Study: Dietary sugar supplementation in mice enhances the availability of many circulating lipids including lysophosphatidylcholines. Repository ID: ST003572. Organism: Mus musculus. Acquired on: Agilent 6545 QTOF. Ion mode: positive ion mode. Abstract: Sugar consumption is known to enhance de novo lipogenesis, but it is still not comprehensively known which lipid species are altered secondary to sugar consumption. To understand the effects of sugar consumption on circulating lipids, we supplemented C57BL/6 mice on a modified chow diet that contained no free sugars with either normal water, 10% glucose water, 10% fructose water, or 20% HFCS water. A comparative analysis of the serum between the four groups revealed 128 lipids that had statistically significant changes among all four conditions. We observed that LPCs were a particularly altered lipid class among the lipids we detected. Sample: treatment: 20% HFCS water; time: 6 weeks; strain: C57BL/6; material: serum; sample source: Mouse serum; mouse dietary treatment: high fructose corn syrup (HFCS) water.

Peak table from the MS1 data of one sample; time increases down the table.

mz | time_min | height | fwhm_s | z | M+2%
320.3 | 1.40 | 4.5e2 | 6 | - | -
526.9 | 1.40 | 4.2e2 | 6 | - | -
745.4 | 1.40 | 3.8e2 | 4 | - | -
379.2 | 1.41 | 1.3e3 | 6 | - | -
318.2 | 1.41 | 1.0e3 | 6 | - | -
467.2 | 1.41 | 9.7e2 | 5 | - | -
155.2 | 1.41 | 9.3e2 | 4 | - | -
402.2 | 1.41 | 9.1e2 | 6 | - | -
183.1 | 1.41 | 9.0e2 | 7 | - | -
511.3 | 1.41 | 7.4e2 | 5 | - | -
165.1 | 1.41 | 6.6e2 | 6 | - | -
362.2 | 1.41 | 6.5e2 | 5 | - | -
222.1 | 1.41 | 6.3e2 | 7 | - | -
181.2 | 1.41 | 5.2e2 | 2 | - | -
547.3 | 1.41 | 4.3e2 | 6 | - | -
335.2 | 1.42 | 1.9e3 | 5 | - | -
227.0 | 1.42 | 1.7e3 | 4 | - | -
423.2 | 1.42 | 1.3e3 | 6 | - | -
168.2 | 1.42 | 5.4e2 | 5 | - | -
430.9 | 1.42 | 4.8e2 | 3 | - | -
498.9 | 1.42 | 4.3e2 | 2 | - | -
206.2 | 1.42 | 4.0e2 | 4 | - | -
304.1 | 1.42 | 3.6e2 | 5 | - | -
504.3 | 1.42 | 3.5e2 | 6 | - | -
193.2 | 1.43 | 1.2e3 | 2 | - | -
385.3 | 1.43 | 7.8e2 | 4 | - | -
155.1 | 1.43 | 6.5e2 | 5 | - | -
220.1 | 1.43 | 4.6e2 | 8 | - | -
702.9 | 1.43 | 3.9e2 | 3 | - | -
209.2 | 1.43 | 3.8e2 | 7 | - | -
551.3 | 1.43 | 3.6e2 | 7 | - | -
522.3 | 1.43 | 3.5e2 | 6 | - | -
384.8 | 1.44 | 1.6e3 | 4 | - | -
230.1 | 1.44 | 1.5e3 | 6 | - | -
418.3 | 1.44 | 9.6e2 | 7 | - | -
151.1 | 1.44 | 8.2e2 | 2 | - | -
768.5 | 1.44 | 5.9e2 | 3 | - | -
395.2 | 1.44 | 5.1e2 | 6 | - | -
330.2 | 1.44 | 4.9e2 | 5 | - | -
296.2 | 1.44 | 4.1e2 | 7 | - | -
177.1 | 1.45 | 1.9e3 | 3 | 1 | -
291.1 | 1.45 | 1.9e3 | 5 | - | -
216.1 | 1.45 | 1.8e3 | 3 | - | -
409.2 | 1.45 | 1.7e3 | 4 | 1 | -
453.2 | 1.45 | 1.2e3 | 4 | - | -
156.1 | 1.45 | 1.1e3 | 3 | - | -
247.1 | 1.45 | 9.3e2 | 5 | - | -
374.2 | 1.45 | 7.6e2 | 5 | - | -
222.1 | 1.45 | 6.3e2 | 18 | - | -
497.2 | 1.45 | 5.9e2 | 6 | - | -
252.1 | 1.45 | 5.0e2 | 9 | - | -
541.3 | 1.45 | 4.8e2 | 2 | - | -
240.1 | 1.45 | 4.8e2 | 5 | - | -
155.1 | 1.45 | 1.9e3 | 3 | - | -
185.1 | 1.45 | 1.3e3 | 4 | - | -
174.1 | 1.45 | 9.3e2 | 4 | - | -
170.1 | 1.45 | 8.5e2 | 5 | - | -
271.0 | 1.45 | 7.6e2 | 3 | - | -
186.1 | 1.45 | 6.2e2 | 2 | - | -
377.2 | 1.45 | 4.3e2 | 3 | - | -
363.2 | 1.45 | 4.1e2 | 2 | - | -
208.2 | 1.45 | 3.4e2 | 5 | - | -
277.1 | 1.46 | 2.1e3 | 4 | - | -
191.1 | 1.46 | 2.1e3 | 9 | - | -
190.1 | 1.46 | 1.9e3 | 3 | - | -
245.1 | 1.46 | 1.7e3 | 3 | - | -
289.1 | 1.46 | 1.1e3 | 4 | - | -
446.3 | 1.46 | 1.0e3 | 4 | - | -
172.1 | 1.46 | 8.4e2 | 4 | - | -
233.1 | 1.46 | 7.6e2 | 5 | - | -
333.1 | 1.46 | 7.3e2 | 3 | - | -
490.3 | 1.46 | 7.2e2 | 4 | - | -
416.3 | 1.46 | 6.1e2 | 9 | - | -
386.2 | 1.46 | 5.9e2 | 4 | - | -
220.1 | 1.46 | 5.8e2 | 9 | - | -
474.3 | 1.46 | 4.7e2 | 16 | - | -
347.2 | 1.46 | 4.5e2 | 4 | - | -
534.3 | 1.46 | 4.4e2 | 5 | - | -
260.2 | 1.46 | 4.4e2 | 8 | - | -
273.1 | 1.46 | 3.5e2 | 9 | - | -
162.1 | 1.47 | 1.8e3 | 3 | - | -
275.1 | 1.47 | 1.1e3 | 4 | - | -
402.3 | 1.47 | 9.7e2 | 5 | - | -
267.1 | 1.47 | 6.4e2 | 2 | - | -
303.1 | 1.47 | 6.2e2 | 3 | - | -
184.2 | 1.47 | 5.6e2 | 15 | - | -
233.1 | 1.47 | 5.4e2 | 5 | - | -
354.9 | 1.47 | 3.4e2 | 3 | - | -
236.2 | 1.48 | 1.1e3 | 4 | - | -
358.2 | 1.48 | 1.1e3 | 7 | - | -
231.1 | 1.48 | 9.0e2 | 5 | - | -
342.2 | 1.48 | 6.7e2 | 5 | - | -
153.1 | 1.49 | 8.6e2 | 2 | - | -
297.2 | 1.49 | 7.0e2 | 7 | - | -
230.2 | 1.49 | 4.8e2 | 10 | - | -
333.2 | 1.49 | 3.6e2 | 2 | - | -
267.1 | 1.50 | 7.4e2 | 5 | - | -
314.2 | 1.50 | 7.5e2 | 8 | - | -
264.9 | 1.50 | 7.2e2 | 7 | - | -
242.9 | 1.51 | 1.1e3 | 11 | - | -
